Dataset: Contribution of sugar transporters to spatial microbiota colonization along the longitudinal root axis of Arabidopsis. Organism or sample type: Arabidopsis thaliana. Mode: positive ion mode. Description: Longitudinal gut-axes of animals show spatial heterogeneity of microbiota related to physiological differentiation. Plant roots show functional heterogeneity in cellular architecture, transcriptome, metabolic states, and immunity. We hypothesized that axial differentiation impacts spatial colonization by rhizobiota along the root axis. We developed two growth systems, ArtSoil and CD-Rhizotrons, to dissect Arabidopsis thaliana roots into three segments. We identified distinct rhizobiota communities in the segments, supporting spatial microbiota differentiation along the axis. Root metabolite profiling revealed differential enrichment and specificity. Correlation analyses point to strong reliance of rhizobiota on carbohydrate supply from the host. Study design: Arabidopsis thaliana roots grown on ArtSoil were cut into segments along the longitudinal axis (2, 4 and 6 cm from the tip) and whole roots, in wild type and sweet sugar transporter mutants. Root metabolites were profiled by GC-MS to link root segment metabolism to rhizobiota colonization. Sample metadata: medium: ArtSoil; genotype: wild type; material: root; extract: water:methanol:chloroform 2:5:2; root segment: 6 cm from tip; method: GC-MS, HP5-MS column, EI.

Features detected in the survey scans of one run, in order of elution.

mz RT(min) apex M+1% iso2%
127.029 14.46 2.7e3 - -
243.093 14.47 1.3e4 26 -
259.114 14.47 1.0e4 - -
187.106 14.47 8.8e3 - -
316.128 14.47 6.7e3 - -
201.094 14.47 6.2e3 - -
100.021 14.47 5.6e3 - -
101.042 14.47 3.5e3 - -
258.107 14.47 3.5e3 - -
231.100 14.47 3.2e3 - -
263.128 14.47 2.6e3 - -
431.173 14.47 1.5e4 39 51
446.197 14.47 1.3e4 37 22
303.118 14.47 6.3e3 30 -
100.061 14.47 4.9e3 - -
357.135 14.47 4.5e3 - -
260.114 14.47 3.2e3 - -
132.040 14.47 3.1e3 - -
330.143 14.47 3.0e3 - -
356.147 14.47 2.9e3 - -
103.056 14.48 1.8e4 - -
277.143 14.48 6.0e3 - -
364.175 14.49 6.3e3 - -
127.024 14.49 3.1e3 - -
428.185 14.51 1.8e4 41 24
188.090 14.51 1.5e4 - -
403.190 14.51 5.6e3 38 24
503.209 14.51 5.5e3 47 27
100.070 14.54 2.7e3 - -
236.069 14.55 1.5e4 18 12
229.104 14.55 1.2e4 - -
482.177 14.55 1.1e4 44 29
146.022 14.55 6.2e3 - -
303.116 14.55 5.6e3 27 -
321.150 14.55 3.6e3 - -
257.099 14.55 2.8e3 - -
331.139 14.55 2.7e3 - -
73.123 14.55 1.2e4 - -
230.110 14.55 6.7e3 - -
201.110 14.55 3.8e3 - -
231.089 14.56 8.1e3 - -
291.130 14.56 3.4e3 - -
317.138 14.56 3.3e3 - -
332.173 14.56 3.0e3 - -
345.134 14.56 3.3e3 - -
221.085 14.57 4.2e3 - -
345.130 14.57 3.9e3 - -
178.079 14.57 7.3e3 - -
207.094 14.57 4.8e3 - -
135.059 14.57 3.8e3 - -
206.097 14.57 2.2e4 - -
131.040 14.57 1.1e4 17 -
134.060 14.57 7.5e3 - -
369.138 14.57 4.1e3 - -
397.127 14.57 3.8e3 38 -
291.134 14.57 3.6e3 - -
368.161 14.57 3.6e3 - -
159.074 14.57 2.8e3 - -
101.041 14.57 2.8e3 - -
129.035 14.58 8.8e3 - -
219.105 14.58 8.5e3 - -
377.157 14.58 7.8e3 32 -
203.089 14.58 7.2e3 - -
290.149 14.58 6.7e3 - -
190.076 14.58 6.1e3 - -
163.059 14.58 5.6e3 - -
116.029 14.58 5.0e3 - -
287.108 14.58 3.3e3 - -
155.055 14.58 2.7e3 - -
169.066 14.58 6.3e3 - -
146.073 14.58 4.4e3 - -
217.236 14.58 3.7e3 23 -
207.035 14.58 3.6e3 - -
432.187 14.61 3.4e3 - -
318.145 14.61 1.1e4 - -
432.191 14.61 3.4e3 - -
265.107 14.62 2.7e3 - -
72.039 14.62 4.1e3 - -
145.056 14.62 3.1e3 - -
173.082 14.62 2.6e3 - -
291.123 14.62 2.1e4 32 19
130.070 14.62 2.0e4 - -
133.013 14.62 1.7e4 - -
277.143 14.62 1.5e4 - -
274.125 14.62 1.2e4 - -
221.083 14.62 1.1e4 25 16
131.066 14.62 1.0e4 - -
364.174 14.62 1.0e4 - -
143.051 14.62 8.8e3 - -
374.159 14.62 8.6e3 - -
163.068 14.62 8.4e3 - -
232.111 14.62 8.1e3 - -
306.140 14.62 8.1e3 - -
262.125 14.62 7.4e3 - -
150.052 14.62 7.0e3 - -
300.141 14.62 6.4e3 - -
343.142 14.62 5.8e3 - -
344.146 14.62 5.1e3 - -
101.041 14.62 5.0e3 - -
172.093 14.62 5.0e3 - -
